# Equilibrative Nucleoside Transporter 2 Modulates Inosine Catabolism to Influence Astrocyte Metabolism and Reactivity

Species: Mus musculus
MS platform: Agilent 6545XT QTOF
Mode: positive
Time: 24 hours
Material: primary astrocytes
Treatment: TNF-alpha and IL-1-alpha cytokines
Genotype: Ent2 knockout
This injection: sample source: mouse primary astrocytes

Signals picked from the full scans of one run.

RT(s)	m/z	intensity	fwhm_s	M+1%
399	155.070	2.8e2	7	-
400	100.075	8.0e2	10	-
400	121.064	3.2e2	9	-
401	223.977	6.6e2	81	-
402	246.181	3.4e2	19	-
402	139.050	4.6e2	40	-
402	109.076	4.2e2	79	-
403	125.071	3.6e2	12	-
404	129.102	6.5e2	9	-
404	90.110	4.7e2	71	-
404	105.953	3.5e2	14	-
405	147.113	1.1e3	6	-
406	137.097	2.8e2	3	-
406	112.076	3.4e2	9	-
407	138.066	6.1e2	82	-
407	165.054	3.2e2	7	-
408	82.998	3.0e2	13	-
408	56.050	2.9e2	3	-
408	153.091	3.3e2	11	-
409	176.875	4.2e2	64	-
410	160.901	1.2e3	112	-
410	434.260	6.9e2	8	65
410	125.071	2.9e2	13	-
410	101.108	3.3e2	4	-
412	55.054	7.9e2	10	-
412	108.080	3.4e2	9	-
412	105.954	3.3e2	6	-
412	183.109	3.4e2	5	-
413	99.099	5.8e2	56	-
413	146.107	4.8e2	7	-
414	156.149	5.6e2	121	-
415	310.187	6.0e2	10	-
415	107.086	2.8e2	6	-
415	122.096	2.7e2	4	-
415	109.065	3.2e2	10	-
415	79.054	3.0e2	3	-
415	182.080	2.7e2	4	-
416	109.101	5.1e2	147	-
416	153.091	3.5e2	3	-
417	325.160	5.8e2	6	-
417	159.168	1.4e3	65	-
417	143.089	4.7e2	9	-
418	198.196	1.0e3	65	-
418	139.075	4.4e2	31	-
418	262.128	3.8e2	5	-
418	528.249	3.3e2	5	-
419	216.226	1.4e3	62	-
419	130.159	4.1e2	82	-
419	110.096	1.2e3	84	-
419	82.065	1.2e3	97	-
419	187.144	9.4e2	6	-
420	117.102	1.3e3	7	-
420	153.138	5.5e2	101	-
420	113.115	5.1e2	22	-
420	725.004	3.8e2	3	87
421	79.054	3.8e2	6	-
421	124.076	3.6e2	8	-
421	119.088	2.8e2	3	-
422	202.179	4.9e2	107	-
422	91.054	3.6e2	18	-
423	789.973	3.2e2	4	-
423	250.986	2.8e2	3	-
424	258.181	3.9e2	5	-
424	137.096	3.4e2	4	-
425	147.169	5.1e2	59	-
425	578.240	3.2e2	4	-
425	128.070	2.9e2	14	-
425	122.081	1.2e3	45	-
425	142.142	5.7e2	62	-
425	790.159	3.8e2	4	-
425	165.054	2.9e2	3	-
426	199.132	4.0e2	9	-
426	375.097	3.5e2	11	-
426	84.045	3.1e2	4	-
427	108.080	3.4e2	6	-
427	196.877	3.0e2	2	-
429	227.186	6.5e2	25	-
429	111.080	4.7e2	16	-
429	79.054	3.1e2	7	-
429	128.126	5.0e2	82	-
429	179.128	3.7e2	8	-
430	130.086	9.9e2	11	-
430	130.142	7.8e2	63	-
430	726.794	4.7e2	4	-
431	726.508	9.2e2	4	-
431	263.171	7.2e2	21	-
431	130.122	3.7e2	4	-
431	847.088	3.6e2	3	140
431	726.364	9.3e2	4	-
431	142.032	7.6e2	24	-
431	726.650	7.3e2	4	-
431	847.256	7.0e2	3	76
431	726.222	4.3e2	5	-
431	635.696	3.8e2	2	-
431	125.071	3.2e2	4	-
431	790.160	3.1e2	2	-
431	218.185	3.0e2	4	-
432	59.060	6.6e2	82	-
432	230.131	5.2e2	23	-
432	172.181	4.3e2	41	-
432	251.982	2.9e2	7	-
432	152.070	3.4e2	12	-
432	105.954	3.4e2	13	-
433	143.154	6.0e2	139	-
433	155.069	2.8e2	6	-
433	158.118	6.2e2	8	-
433	239.114	5.0e2	12	-
433	790.068	3.2e2	6	-
433	129.101	2.7e2	4	-
433	196.877	2.4e2	2	-
434	244.147	7.4e2	22	-
434	139.050	3.9e2	38	-
435	437.095	2.8e2	4	-
436	789.973	4.7e2	13	-
437	180.904	3.8e2	14	-
437	291.184	9.2e2	21	-
437	109.064	3.9e2	13	-
438	113.115	4.1e2	16	-
438	119.088	2.6e2	4	-
439	79.054	2.8e2	3	-
439	375.097	2.7e2	5	-
441	123.055	3.2e2	12	-
442	153.091	3.5e2	22	-
442	183.101	2.9e2	3	-
444	111.080	5.4e2	9	-
444	91.054	4.2e2	28	-
444	232.165	3.9e2	5	-
444	116.071	3.6e2	6	-
446	203.222	1.1e3	57	-
446	104.071	9.5e2	32	-
446	823.427	4.1e2	3	174
446	180.904	3.8e2	10	-
446	218.186	3.7e2	17	-
446	108.080	3.1e2	17	-
446	243.158	2.7e2	4	-
446	618.071	6.2e2	3	-
446	617.951	6.1e2	4	-
446	618.199	4.8e2	4	-
446	706.511	4.8e2	3	-
446	139.075	4.7e2	11	-
446	617.823	4.2e2	3	-
447	706.225	7.9e2	4	-
447	705.938	7.2e2	3	-
447	706.371	6.8e2	3	-
447	823.593	4.9e2	4	85
447	988.112	4.5e2	2	-
447	188.175	2.8e2	6	-
447	706.082	6.5e2	4	-
447	84.045	3.6e2	15	-
447	988.511	3.5e2	3	-
447	124.076	3.1e2	5	-
447	100.075	2.9e2	11	-
448	172.181	3.9e2	14	-
449	125.071	2.9e2	3	-
450	212.095	4.1e2	17	-
451	437.097	3.7e2	15	-
451	299.207	3.4e2	7	-
451	210.196	3.2e2	5	-
452	127.075	3.7e2	44	-
453	116.071	3.7e2	3	-
453	113.115	3.6e2	8	-
454	364.203	4.0e2	3	-
454	281.048	3.4e2	15	-
455	624.067	1.4e3	5	-
455	623.942	1.1e3	4	66
455	121.101	5.7e2	37	-
455	111.080	4.6e2	7	-
455	624.192	1.6e3	4	-
455	736.071	1.2e3	4	-
455	1005.894	1.0e3	3	-
455	725.075	6.7e2	3	-
455	1034.893	6.7e2	4	-
455	718.643	6.3e2	3	-
455	1009.497	6.2e2	2	-
455	730.650	6.1e2	3	-
455	1034.693	6.0e2	3	55
455	1035.294	5.8e2	2	-
455	716.359	5.4e2	3	-
455	739.931	4.5e2	2	-
455	747.066	4.1e2	3	-
455	1034.294	4.1e2	3	-
455	871.577	3.9e2	3	-
455	1026.090	3.4e2	3	-
455	1034.089	3.1e2	2	-
455	854.579	2.9e2	2	-
456	1029.893	1.5e3	4	22
456	858.247	1.5e3	3	107
456	841.085	1.4e3	3	62
456	720.931	1.3e3	4	-
456	715.212	1.2e3	4	60
456	713.647	1.1e3	4	-
456	841.418	1.0e3	3	-
456	736.214	9.9e2	4	-
456	840.916	9.9e2	4	148
456	712.788	9.7e2	5	50
456	1030.294	9.4e2	3	-
456	85.910	9.1e2	395	-
456	721.646	8.9e2	3	-
456	1014.297	8.7e2	4	-
456	735.784	8.6e2	3	-
